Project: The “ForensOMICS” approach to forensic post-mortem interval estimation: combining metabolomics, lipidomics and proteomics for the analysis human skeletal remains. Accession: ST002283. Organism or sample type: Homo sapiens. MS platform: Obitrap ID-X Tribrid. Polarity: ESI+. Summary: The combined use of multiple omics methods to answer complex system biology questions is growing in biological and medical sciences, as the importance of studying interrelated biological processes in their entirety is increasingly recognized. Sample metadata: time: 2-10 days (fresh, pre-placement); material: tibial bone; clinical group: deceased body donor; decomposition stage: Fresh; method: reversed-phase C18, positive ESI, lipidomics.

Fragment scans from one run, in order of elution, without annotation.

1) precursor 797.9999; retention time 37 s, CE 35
strong (>30%): 89.059 96.884 133.085 228.825 233.756 437.982

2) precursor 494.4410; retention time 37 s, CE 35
strong (>30%): 89.059 131.990 163.812 164.920 253.127 275.221 283.263 293.156 308.841 427.364

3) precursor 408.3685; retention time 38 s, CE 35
strong (>30%): 89.059 97.040 195.122 196.126 238.765 293.939 295.227

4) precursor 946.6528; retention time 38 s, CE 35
strong (>30%): 104.988 107.859 132.067 135.013 221.938 226.008 406.899 463.094 475.375

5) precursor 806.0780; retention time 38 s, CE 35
strong (>30%): 133.085 139.095 143.943 166.955 172.791 237.987 342.788 439.124 629.114 766.801

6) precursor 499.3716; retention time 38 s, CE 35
strong (>30%): 89.060 105.070 133.085 164.920 180.989 294.879 333.966

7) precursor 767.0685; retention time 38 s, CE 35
strong (>30%): 91.041 135.871 139.029 336.180 339.324 733.927

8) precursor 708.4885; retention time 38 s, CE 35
strong (>30%): 495.269 607.394 663.458 708.498
medium (5-30%): 89.060 133.086 383.143 439.207 551.333 691.465

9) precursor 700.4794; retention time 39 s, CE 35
strong (>30%): 89.060 133.087
medium (5-30%): 83.109 87.044 121.842 155.986 161.204 177.113 515.759 672.363

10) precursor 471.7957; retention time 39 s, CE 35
strong (>30%): 89.059 103.038 133.086 156.850 228.213 249.096 264.904 298.784 309.892 346.844

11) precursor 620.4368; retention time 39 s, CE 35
strong (>30%): 89.059 233.190 277.216 603.410 620.440
medium (5-30%): 133.086 292.820 321.241 341.979 344.228

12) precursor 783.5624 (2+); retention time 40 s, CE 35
strong (>30%): 173.462
medium (5-30%): 176.961 189.314 195.118 206.904 257.138 357.450 407.329 815.536 1421.653

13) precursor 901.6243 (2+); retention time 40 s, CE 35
strong (>30%): 147.339 147.349 147.359 173.455 173.464
medium (5-30%): 147.368 147.378 412.802 530.916 639.429

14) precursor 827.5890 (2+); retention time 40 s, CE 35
strong (>30%): 173.462
medium (5-30%): 158.311 162.513 177.813 189.488 201.352 296.077 1095.660

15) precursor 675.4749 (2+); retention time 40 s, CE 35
strong (>30%): 173.455 173.466
medium (5-30%): 285.123 339.906 456.154 478.440 665.059 881.270 1161.831 1186.408

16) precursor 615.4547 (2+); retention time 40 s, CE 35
strong (>30%): 173.460
medium (5-30%): 133.086 154.575 165.615 198.897 205.497 214.662 380.861 631.603 642.478

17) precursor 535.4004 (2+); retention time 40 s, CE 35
strong (>30%): 133.085 147.353 147.363 173.456 173.465 177.112
medium (5-30%): 147.373 221.137 428.262 613.344

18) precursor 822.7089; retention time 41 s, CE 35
strong (>30%): 89.059 133.085 170.794 177.111 202.131 202.147 278.718 280.193 390.357 528.762

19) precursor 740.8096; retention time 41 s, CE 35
strong (>30%): 129.110 133.086 140.821 141.911 149.133 175.860 200.017 250.138 625.875

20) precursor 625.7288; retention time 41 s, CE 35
strong (>30%): 89.060 106.138 132.991 150.934 211.752 240.755 259.858 327.720 356.829 496.091

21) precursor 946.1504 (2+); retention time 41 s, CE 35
strong (>30%): 173.463
medium (5-30%): 200.728 202.042 320.942 369.938 964.429 1048.036 1129.081 1376.069 1408.396

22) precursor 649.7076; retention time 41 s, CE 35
strong (>30%): 146.835 180.027 198.140 333.724 352.659 406.187 449.199

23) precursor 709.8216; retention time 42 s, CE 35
strong (>30%): 89.060 133.086 664.461
medium (5-30%): 235.199 296.138 428.075 462.373 496.876 509.909 608.394

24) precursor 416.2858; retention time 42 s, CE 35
strong (>30%): 173.456 173.466
medium (5-30%): 73.243 89.060 100.293 111.137 116.466 159.757 164.920 213.415

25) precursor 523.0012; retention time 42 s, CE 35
strong (>30%): 81.082 89.059 97.983 133.086 136.942 371.011 484.459

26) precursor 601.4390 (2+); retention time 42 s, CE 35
strong (>30%): 133.085 173.461
medium (5-30%): 140.715 177.112 177.632 197.597 287.989 528.725 585.453 962.693

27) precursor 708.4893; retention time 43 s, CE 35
strong (>30%): 439.206 495.270 551.329 607.393 663.456 708.498
medium (5-30%): 89.060 277.217 383.142 691.469

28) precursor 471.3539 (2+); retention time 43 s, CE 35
strong (>30%): 173.456 173.466
medium (5-30%): 133.085 226.738 336.651 336.856 341.800 491.808 655.237 683.402

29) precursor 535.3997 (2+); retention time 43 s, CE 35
strong (>30%): 173.456 173.465
medium (5-30%): 133.086 221.137 235.582 524.254 537.340 832.285 839.272 953.511

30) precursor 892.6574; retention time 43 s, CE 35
strong (>30%): 295.102 361.892 397.225 532.731 562.664 732.177 749.872 759.479 771.016 892.646

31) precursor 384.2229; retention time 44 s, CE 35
strong (>30%): 87.044 96.051 103.039 117.091 332.854 338.341 351.994

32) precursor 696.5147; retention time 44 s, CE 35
strong (>30%): 89.059 99.042 133.085 224.805 428.842

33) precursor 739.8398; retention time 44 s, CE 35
strong (>30%): 87.044 89.059 92.995 94.873 114.018 126.898 133.085 133.123 304.302 409.490

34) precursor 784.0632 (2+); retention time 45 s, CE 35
strong (>30%): 173.461
medium (5-30%): 133.086 167.636 494.316 763.742 907.015 953.175 1064.637 1521.026 1546.787

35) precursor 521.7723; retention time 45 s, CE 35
strong (>30%): 89.059 105.070 277.894 330.844
medium (5-30%): 70.947 118.015 457.528

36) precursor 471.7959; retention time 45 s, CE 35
strong (>30%): 89.059 133.085 137.146 157.898 159.964 201.896 206.095 212.176 260.232 470.125

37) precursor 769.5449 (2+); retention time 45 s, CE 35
strong (>30%): 133.085 173.455 173.465 177.112
medium (5-30%): 221.138 309.191 341.341 397.243 761.533 769.546

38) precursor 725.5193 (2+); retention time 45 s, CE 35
strong (>30%): 133.085 173.460
medium (5-30%): 177.111 199.125 221.138 403.492 507.528 727.021 892.184 916.565

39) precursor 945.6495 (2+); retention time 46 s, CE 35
strong (>30%): 173.464
medium (5-30%): 163.697 173.455 290.882 304.713 306.674 544.485 738.776 1037.637 1171.388

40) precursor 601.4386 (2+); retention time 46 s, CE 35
strong (>30%): 133.085 173.456 173.466 417.258
medium (5-30%): 177.112 241.152 391.566 543.244 650.399 791.731

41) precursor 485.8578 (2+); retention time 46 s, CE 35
strong (>30%): 173.460
medium (5-30%): 133.086 193.092 240.400 246.529 250.827 349.825 365.955 937.672 965.838

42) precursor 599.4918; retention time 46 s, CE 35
strong (>30%): 89.059 103.039 111.128 133.086 148.085 163.888 222.781 432.097 463.660 599.493

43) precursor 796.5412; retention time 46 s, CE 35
strong (>30%): 133.086 185.847 198.199 227.200 311.710 333.371 600.432 796.548
medium (5-30%): 101.135 165.971

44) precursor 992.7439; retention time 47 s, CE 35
strong (>30%): 141.017 148.019 253.845 275.176 443.767 488.284 508.602 691.471 702.644 783.541

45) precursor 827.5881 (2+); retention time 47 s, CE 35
strong (>30%): 173.456 173.466
medium (5-30%): 313.124 342.573 665.616 767.719 840.615 983.889 1213.010 1449.757

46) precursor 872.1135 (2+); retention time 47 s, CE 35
strong (>30%): 173.458
medium (5-30%): 144.360 166.539 173.467 268.339 308.937 335.496 496.068 937.984 980.468

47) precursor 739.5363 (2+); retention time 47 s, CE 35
strong (>30%): 173.458 173.467
medium (5-30%): 133.086 199.845 221.924 279.070 335.348 381.118 427.407 474.635

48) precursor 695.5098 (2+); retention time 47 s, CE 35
strong (>30%): 133.086 147.361 147.369 173.458
medium (5-30%): 147.349 173.467 409.043 985.004 1133.347 1345.950

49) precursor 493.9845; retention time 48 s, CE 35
strong (>30%): 72.973 73.028 89.059 213.196 362.791 364.760 396.987

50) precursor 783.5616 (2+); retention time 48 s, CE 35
strong (>30%): 173.456 173.466
medium (5-30%): 177.112 197.113 251.938 263.970 456.697 563.771 688.747 987.473

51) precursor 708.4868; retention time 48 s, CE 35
strong (>30%): 383.144 439.206 495.269 551.331 607.395 663.458 708.497
medium (5-30%): 133.086 327.080 691.465

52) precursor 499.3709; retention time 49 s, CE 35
strong (>30%): 76.098 84.866 89.059 105.069 164.920 229.257 283.175 294.878 331.206

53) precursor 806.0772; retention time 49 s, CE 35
strong (>30%): 89.059 115.914 133.086 133.871 226.029 238.944 532.502 547.736 550.882 750.162

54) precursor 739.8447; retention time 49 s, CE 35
strong (>30%): 89.059 133.086 136.009 172.155 179.137 189.939 382.283 423.196 472.810 602.445

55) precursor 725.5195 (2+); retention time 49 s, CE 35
strong (>30%): 173.460
medium (5-30%): 177.112 246.265 270.888 276.386 347.900 365.086 825.044 1185.972 1227.929

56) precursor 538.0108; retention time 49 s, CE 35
strong (>30%): 73.028 89.059 100.018 133.086 145.941 239.806 384.987

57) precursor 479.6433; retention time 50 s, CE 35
strong (>30%): 75.901 92.077 141.888 185.920 204.988 271.807 307.186 462.325 463.478

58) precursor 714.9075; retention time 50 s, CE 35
strong (>30%): 142.114 192.008 194.911 227.050 259.170 619.443 702.863

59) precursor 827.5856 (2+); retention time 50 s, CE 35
strong (>30%): 173.463
medium (5-30%): 173.453 205.244 216.513 478.135 938.152 1229.332 1473.600 1616.654 1634.448

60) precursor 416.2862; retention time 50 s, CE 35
strong (>30%): 89.059 133.168 164.920 195.911 248.053 331.255 416.290
